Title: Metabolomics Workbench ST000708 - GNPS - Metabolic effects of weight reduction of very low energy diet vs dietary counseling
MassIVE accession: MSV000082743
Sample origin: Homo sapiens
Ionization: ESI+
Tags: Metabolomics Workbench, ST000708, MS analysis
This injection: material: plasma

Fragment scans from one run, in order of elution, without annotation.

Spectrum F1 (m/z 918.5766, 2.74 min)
strong (>30%): 637.3015 918.5759
medium (5-30%): 581.2375
weak (<5%): 282.2742 525.1829

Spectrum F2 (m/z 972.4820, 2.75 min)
strong (>30%): 637.3021 654.3220 972.4840
medium (5-30%): 581.2506 637.3313 655.3416 828.7205 912.4075
weak (<5%): 616.1775 638.2772 638.3040 928.4008

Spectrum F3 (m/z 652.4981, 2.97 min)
strong (>30%): 309.2789 652.4967
medium (5-30%): 635.2856 635.4653
weak (<5%): 177.1193 291.2637 511.3784 579.2297 635.3501 635.3792 635.4890

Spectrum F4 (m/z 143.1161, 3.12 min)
strong (>30%): 101.1074 102.0913 143.1170
medium (5-30%): 59.0625 60.0465 84.0819
weak (<5%): 55.0561 57.0458 69.0733 71.0609 82.9979 83.0476 97.0682 101.0349 102.1277 125.1010

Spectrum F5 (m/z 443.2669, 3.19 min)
strong (>30%): 309.2087 323.2243 443.2653
medium (5-30%): 383.2486
weak (<5%): 341.2296 383.2797

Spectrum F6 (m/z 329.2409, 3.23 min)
strong (>30%): 98.9849 329.2401
medium (5-30%): 174.9959 176.9898 250.9980 252.9965
weak (<5%): 72.0914 80.9768 85.0979 102.0914 270.1644 283.2919 287.1630

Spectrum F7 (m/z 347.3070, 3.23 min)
strong (>30%): 273.2787 329.2978 330.0089
medium (5-30%): 98.9848 174.9906 305.2014 327.2901
weak (<5%): 57.0690 95.0851 109.1000

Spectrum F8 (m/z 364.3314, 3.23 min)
strong (>30%): 323.2247 329.2963 347.3039
medium (5-30%): 253.2541 254.2573 255.2577 273.2713 327.2953 328.2980 364.3259
weak (<5%): 57.0712 71.0877 81.0718 83.0843 95.0838 96.0906 97.0955 237.2532 255.2746 346.3018

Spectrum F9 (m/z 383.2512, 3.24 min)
strong (>30%): 323.2243 383.2505
weak (<5%): 341.2334

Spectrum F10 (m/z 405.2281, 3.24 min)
strong (>30%): 405.2289
medium (5-30%): 323.2310 345.2187
weak (<5%): 323.2117 327.2985

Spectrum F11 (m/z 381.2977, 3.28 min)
strong (>30%): 381.2965
medium (5-30%): 172.9460 260.9535 323.2263
weak (<5%): 83.0877 84.0841 88.1129 126.0451 127.0901 172.9336 196.1215 200.9650 200.9760 209.1277 216.9340 240.9797 253.1630 254.1622 255.1893 258.9503 260.9164 261.0334 305.2481 321.2086 339.1626 339.2107 340.2106 364.2895

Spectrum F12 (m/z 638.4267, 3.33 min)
strong (>30%): 638.4263
medium (5-30%): 59.0625 582.2858
weak (<5%): 353.1833 354.1816 526.1691 578.1671 578.1924 578.2146

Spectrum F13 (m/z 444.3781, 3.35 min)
strong (>30%): 59.0613 310.2142 315.1820 324.2299 427.3016 444.3804
medium (5-30%): 59.0690 175.9143 185.1178 277.2054
weak (<5%): 323.2257

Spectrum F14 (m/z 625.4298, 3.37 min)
strong (>30%): 625.4298
medium (5-30%): 565.2003

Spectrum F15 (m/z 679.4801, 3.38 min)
strong (>30%): 679.4901
medium (5-30%): 100.1110 184.0740 619.1619 619.1898 619.2199
weak (<5%): 100.1213

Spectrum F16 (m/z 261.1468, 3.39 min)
strong (>30%): 98.9759 140.0012 159.0311
medium (5-30%): 71.9562 99.9784 129.0548 140.9622 141.0054 141.0408 158.9927 160.0014 160.0358 200.0606 200.9883 201.0047 201.0260 201.0628 201.0984 244.1155 261.1436
weak (<5%): 54.9853 82.9980 88.1137 96.9998 99.0146 128.0666 139.0043 141.0527 157.0517 159.0012 178.0712 201.0463 220.0553 244.0714

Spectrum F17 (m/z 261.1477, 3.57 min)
strong (>30%): 98.9751 141.0399 159.0315 160.0347
medium (5-30%): 54.9890 99.9779 101.9496 140.0038 140.0187 140.9952 141.0080 158.9936 159.9133 159.9983 200.9843 201.0013 201.0414 201.0636 201.1284 220.0690 244.1299 261.1479
weak (<5%): 69.0698 99.0189 140.9651 160.0614 180.9703 219.0755

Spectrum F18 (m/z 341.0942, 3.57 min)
strong (>30%): 341.0926
medium (5-30%): 152.0695 167.0839 280.9242
weak (<5%): 65.0407 98.9789 99.0070 114.9625 153.0709 165.0668 165.0827 218.9617 227.1082 229.0309 229.0426 236.9365 251.0388 280.9947 296.9587

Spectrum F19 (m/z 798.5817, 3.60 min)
strong (>30%): 391.2804
medium (5-30%): 149.0223 167.0342 279.1620 780.5297
weak (<5%): 113.1337 184.0721 261.1464 408.3484 762.5123

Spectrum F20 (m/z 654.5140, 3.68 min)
strong (>30%): 311.2939 654.5128
medium (5-30%): 581.2440 637.3010 637.4825
weak (<5%): 490.7418 525.1813 534.2102 550.2440 581.2911 594.2236 597.2258 598.2000 598.2209 636.4680 637.2726 637.3540

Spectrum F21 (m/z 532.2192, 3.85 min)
strong (>30%): 417.1555
medium (5-30%): 305.0400 403.2311 515.3498
weak (<5%): 147.0192 165.0296 165.0894 223.0538 277.2208 298.9426 315.1768 359.3432 361.0924 365.9356 398.0119 403.2106 409.9233 453.8934 453.9250 515.3817 515.4197

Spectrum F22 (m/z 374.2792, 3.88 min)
strong (>30%): 374.2812
weak (<5%): 209.9409 272.9296

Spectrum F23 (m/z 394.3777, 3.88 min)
strong (>30%): 59.0618 149.0231 150.0252 151.0271 152.0298 394.3789
medium (5-30%): 127.0901 152.0413 167.0317 168.0324 169.0420 184.0686 195.1231 271.9790 281.1754 292.1628 352.2000 377.2578 377.3298
weak (<5%): 71.0881 72.0915 84.0945 89.0588 133.0871 190.0731 194.1135 195.1364 359.2624 366.3265

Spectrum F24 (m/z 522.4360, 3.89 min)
strong (>30%): 311.2923 522.4394
medium (5-30%): 132.1394 505.4127
weak (<5%): 443.3742 505.3810

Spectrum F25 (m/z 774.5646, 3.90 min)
strong (>30%): 774.5547
medium (5-30%): 184.0725 756.5499
weak (<5%): 125.0021 534.3127 615.4961 634.4430 674.4773

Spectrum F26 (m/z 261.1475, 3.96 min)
strong (>30%): 98.9765 140.0008
medium (5-30%): 99.9793 99.9911 139.0121 140.9952 141.0057 141.0386 158.9981 159.0322 159.9996 160.0325 201.0133 201.0670 201.0996 220.0564 261.1450
weak (<5%): 82.9994 96.9974 99.0150 101.9531 140.9642 158.9271 159.9097 159.9686 160.0416 160.0512 174.1007 177.0650 200.0609 200.9403 200.9664 202.1044 219.0433 220.0826 226.1945

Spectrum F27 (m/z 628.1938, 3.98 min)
strong (>30%): 355.0682 371.1000 628.1927
medium (5-30%): 207.0298 223.0629 266.9968 281.0490 297.0822 341.0154 429.0868 445.1176 593.1544 611.1703
weak (<5%): 73.0490 241.0722 389.1110

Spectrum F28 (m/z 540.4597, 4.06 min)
strong (>30%): 102.1283 133.0855 327.1998
medium (5-30%): 193.0797 223.0594 505.4459

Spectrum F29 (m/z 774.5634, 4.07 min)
strong (>30%): 774.5553
medium (5-30%): 184.0725 756.5508
weak (<5%): 615.4938 634.4221 634.4644 674.4697 772.0677

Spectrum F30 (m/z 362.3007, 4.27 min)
strong (>30%): 201.1415 240.9841 241.9942 327.2614 345.1320 345.1581 345.2712 345.3209
medium (5-30%): 93.0730 101.0593 105.0741 119.0870 133.1008 159.1127 172.9449 175.1525 191.1488 201.1667 241.9547 241.9722 243.1648 261.1788 275.1834 301.9589 327.1458 327.2244 327.2834 327.3265 343.9610 345.2265 345.2999
weak (<5%): 57.0716 84.0828 121.0309 121.1024

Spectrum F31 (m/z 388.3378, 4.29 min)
strong (>30%): 129.0543 371.3142
medium (5-30%): 101.0587 111.0441 147.0636 241.1799 259.1918 355.0724
weak (<5%): 55.0561 57.0707 71.0876 83.0529 129.0792 266.9905 328.0815 371.1011 371.2184 371.2370

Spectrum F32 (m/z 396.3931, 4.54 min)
strong (>30%): 59.0623 338.3416 396.3953
medium (5-30%): 321.3121
weak (<5%): 69.0682

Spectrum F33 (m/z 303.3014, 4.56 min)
strong (>30%): 135.1125 137.1334 138.9684 182.9836
medium (5-30%): 95.0839

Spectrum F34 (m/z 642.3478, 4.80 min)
strong (>30%): 625.3138
medium (5-30%): 512.1955 513.1985 569.2540 642.3478
weak (<5%): 224.0604 337.1761 455.1313 456.1259 511.1895 568.2615 624.3069

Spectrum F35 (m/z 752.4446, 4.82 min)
strong (>30%): 132.1369 752.4401
weak (<5%): 86.0953 114.1263 115.0822

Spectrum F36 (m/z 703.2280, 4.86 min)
strong (>30%): 355.0688 356.0692 371.1003 372.1004 430.0880 446.1201 643.2899
medium (5-30%): 223.0625 224.0631 266.9982 267.9990 281.0502 282.0511 297.0811 298.0822 341.0167 342.0174 429.0860 445.1180 668.1717
weak (<5%): 184.0729 207.0293 208.0320 315.0941 316.0938 464.1287 504.1032 520.1380 645.2992 652.1475 686.1895

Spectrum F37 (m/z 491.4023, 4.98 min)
strong (>30%): 100.1126 101.1150
medium (5-30%): 55.0590 83.0870 392.2806
weak (<5%): 59.0738 327.0480 329.2507

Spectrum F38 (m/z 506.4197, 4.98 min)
strong (>30%): 88.1126 506.4197
medium (5-30%): 446.3513
weak (<5%): 137.0929 382.7897 399.1188 489.3208

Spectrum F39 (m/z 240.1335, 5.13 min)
strong (>30%): 127.0861 240.1356
medium (5-30%): 85.0410 198.1173
weak (<5%): 84.0823 105.0729 106.0362 113.0716 115.0193 128.0276 149.0230 156.0999 163.0700 164.0800 164.1062 180.0733 180.1074 180.9790 181.0937 195.1278 198.0889 198.1467 223.1060 223.1240

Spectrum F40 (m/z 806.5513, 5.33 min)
strong (>30%): 806.5433
medium (5-30%): 184.0725 661.4653
weak (<5%): 207.9987 222.0852 310.1757 414.2830 415.2630 537.3455 550.3535 564.3621 588.3792 606.4129 621.4163 621.4522 647.4917 650.4524 660.4622 690.4860 705.5260 719.4489 745.4811 760.5542 788.5154 803.9676
